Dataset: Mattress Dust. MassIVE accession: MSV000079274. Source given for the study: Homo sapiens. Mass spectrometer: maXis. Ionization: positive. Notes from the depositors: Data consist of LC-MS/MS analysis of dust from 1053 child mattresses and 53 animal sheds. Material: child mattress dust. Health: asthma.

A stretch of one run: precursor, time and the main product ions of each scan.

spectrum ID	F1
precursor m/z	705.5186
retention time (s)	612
# peak_mz|Rel. Int. %
705.5121|100.0
END

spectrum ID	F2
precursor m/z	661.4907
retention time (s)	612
# peak_mz|Rel. Int. %
661.4874|100.0
END

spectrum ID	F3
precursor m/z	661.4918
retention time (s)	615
# peak_mz|Rel. Int. %
661.4849|100.0
END

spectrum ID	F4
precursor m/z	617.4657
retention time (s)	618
# peak_mz|Rel. Int. %
617.4602|100.0
END

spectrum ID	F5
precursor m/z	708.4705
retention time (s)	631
# peak_mz|Rel. Int. %
144.0770|3.5
166.0890|4.7
177.1111|5.1
221.1404|3.7
333.1902|4.6
377.2106|5.3
708.4631|100.0
END

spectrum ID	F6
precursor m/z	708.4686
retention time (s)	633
# peak_mz|Rel. Int. %
133.0846|5.6
144.0781|3.9
166.0912|4.3
177.1100|5.7
221.1350|5.7
377.2151|4.4
421.2393|5.3
708.4607|100.0
END

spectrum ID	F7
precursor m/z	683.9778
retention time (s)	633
# peak_mz|Rel. Int. %
133.0872|69.7
144.0757|42.1
166.0864|66.9
177.1118|100.0
188.1038|36.1
210.1143|31.4
333.1870|32.2
END

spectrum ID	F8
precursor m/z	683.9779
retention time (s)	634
# peak_mz|Rel. Int. %
133.0858|100.0
144.0777|73.8
166.0883|61.7
177.1087|48.3
188.0971|25.4
377.2140|34.7
543.3831|23.7
END

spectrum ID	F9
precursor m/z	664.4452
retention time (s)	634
# peak_mz|Rel. Int. %
144.0747|4.0
166.0868|4.1
177.1093|11.4
664.4368|100.0
END

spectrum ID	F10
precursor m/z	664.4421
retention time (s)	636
# peak_mz|Rel. Int. %
133.0848|2.9
144.0760|2.7
166.0899|3.5
177.1107|5.6
188.1064|2.5
221.1389|2.7
333.1965|2.4
377.2165|4.4
661.4899|3.4
664.4380|100.0
END

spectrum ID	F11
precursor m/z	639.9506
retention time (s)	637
# peak_mz|Rel. Int. %
133.0845|92.0
144.0754|100.0
166.0879|31.5
177.1119|74.7
188.1022|48.7
377.2139|47.4
419.2157|23.1
463.2560|23.5
613.3403|33.1
END

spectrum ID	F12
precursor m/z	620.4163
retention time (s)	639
# peak_mz|Rel. Int. %
133.0856|5.3
144.0739|3.8
166.0888|4.6
177.1126|2.7
188.1052|2.0
333.1896|2.2
377.2206|3.6
421.2411|1.7
617.4534|1.8
618.4336|2.6
620.4101|100.0
END

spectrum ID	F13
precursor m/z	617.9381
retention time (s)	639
# peak_mz|Rel. Int. %
133.0844|22.6
144.0771|21.4
166.0914|11.3
177.1116|33.8
221.1396|10.7
333.1862|18.5
419.2272|12.6
421.2460|16.5
569.3203|10.0
613.3456|13.3
615.4443|100.0
END

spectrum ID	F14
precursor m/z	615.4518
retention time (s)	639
# peak_mz|Rel. Int. %
133.0851|100.0
144.0742|58.9
155.0958|45.0
166.0898|47.7
177.1131|75.4
188.1021|24.3
221.1389|43.2
254.1454|22.4
333.1946|28.3
419.2245|26.5
421.2333|29.1
613.3414|25.1
613.4559|29.9
END

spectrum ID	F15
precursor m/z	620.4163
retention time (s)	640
# peak_mz|Rel. Int. %
144.0770|10.5
177.1119|4.9
221.1392|3.7
377.2102|4.3
617.4428|4.0
618.4313|3.9
620.4100|100.0
END

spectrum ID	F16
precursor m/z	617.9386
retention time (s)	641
# peak_mz|Rel. Int. %
133.0845|43.1
144.0768|25.1
166.0877|33.2
177.1124|37.8
421.2497|22.4
613.3397|22.4
615.4481|100.0
END

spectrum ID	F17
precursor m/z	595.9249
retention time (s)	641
# peak_mz|Rel. Int. %
133.0846|28.5
144.0760|100.0
155.0983|37.8
166.0865|38.5
175.1000|29.2
177.1121|52.2
178.1196|22.4
188.1046|55.8
210.1182|35.3
221.1418|48.8
377.2171|58.3
525.2828|22.2
543.3844|27.1
END

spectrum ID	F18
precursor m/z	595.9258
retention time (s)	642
# peak_mz|Rel. Int. %
133.0853|93.9
144.0758|82.1
166.0906|80.4
175.0964|30.5
177.1112|91.5
188.1055|33.2
221.1395|40.7
377.2153|100.0
457.3160|25.7
569.3125|54.0
END

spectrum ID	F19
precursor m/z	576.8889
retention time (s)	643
# peak_mz|Rel. Int. %
133.0832|4.9
166.0873|7.6
177.1113|5.2
333.1894|5.4
569.3101|4.5
576.8828|100.0
END

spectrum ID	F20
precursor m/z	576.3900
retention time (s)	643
# peak_mz|Rel. Int. %
133.0853|3.8
144.0756|6.2
166.0871|6.3
177.1114|3.1
188.1080|2.4
333.1901|4.4
375.2052|3.1
377.2077|3.1
421.2447|2.1
525.2809|3.6
574.4360|2.8
576.3864|100.0
END

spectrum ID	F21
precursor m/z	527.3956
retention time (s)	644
# peak_mz|Rel. Int. %
264.0574|6.6
527.3935|100.0
END

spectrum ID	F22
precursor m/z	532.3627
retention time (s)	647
# peak_mz|Rel. Int. %
144.0765|5.4
166.0906|5.5
177.1104|8.3
525.2951|6.5
532.3591|100.0
END

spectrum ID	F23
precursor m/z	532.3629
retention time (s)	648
# peak_mz|Rel. Int. %
133.0889|5.0
144.0776|5.5
166.0885|6.1
177.1133|3.3
188.1013|3.7
377.2170|5.2
421.2376|4.1
525.2922|4.9
529.4077|5.8
530.4130|3.2
532.3598|100.0
END

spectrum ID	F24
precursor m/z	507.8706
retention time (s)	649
# peak_mz|Rel. Int. %
166.0915|53.0
177.1165|63.3
221.1385|83.6
377.2224|71.7
481.2600|100.0
END

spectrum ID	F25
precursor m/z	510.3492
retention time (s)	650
# peak_mz|Rel. Int. %
133.0847|4.3
144.0770|3.5
166.0901|8.2
177.1125|6.8
333.1883|4.0
419.2383|5.0
421.2378|3.1
481.2693|3.3
482.2676|4.0
510.3458|100.0
END

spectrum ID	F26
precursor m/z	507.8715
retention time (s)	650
# peak_mz|Rel. Int. %
133.0859|52.6
144.0742|79.9
166.0874|75.3
177.1117|100.0
210.1180|40.1
377.2167|69.8
421.2439|54.9
459.2956|33.4
481.2618|56.4
END

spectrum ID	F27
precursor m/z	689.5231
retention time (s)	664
# peak_mz|Rel. Int. %
687.5033|1.6
689.5162|100.0
END

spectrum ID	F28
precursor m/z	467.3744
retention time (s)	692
# peak_mz|Rel. Int. %
467.3701|100.0
END

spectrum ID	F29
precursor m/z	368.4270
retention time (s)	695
# peak_mz|Rel. Int. %
284.2902|21.2
366.3745|4.9
368.4228|100.0
END

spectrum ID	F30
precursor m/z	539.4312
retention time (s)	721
# peak_mz|Rel. Int. %
367.2791|3.2
539.4298|100.0
END

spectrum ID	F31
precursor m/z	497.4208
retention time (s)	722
# peak_mz|Rel. Int. %
236.2378|7.6
238.2544|5.6
250.2520|11.0
278.2835|4.1
497.4198|100.0
END

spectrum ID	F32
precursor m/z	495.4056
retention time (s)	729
# peak_mz|Rel. Int. %
494.5655|4.7
495.3987|100.0
END

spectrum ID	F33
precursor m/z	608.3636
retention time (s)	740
# peak_mz|Rel. Int. %
264.0625|100.0
265.0659|12.0
283.2681|4.7
308.0895|11.2
END

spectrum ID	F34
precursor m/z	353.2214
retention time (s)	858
# peak_mz|Rel. Int. %
124.0858|12.5
148.0868|63.9
149.0880|7.0
172.0909|5.5
189.1129|10.3
230.1390|100.0
231.1417|12.7
271.1691|5.6
END
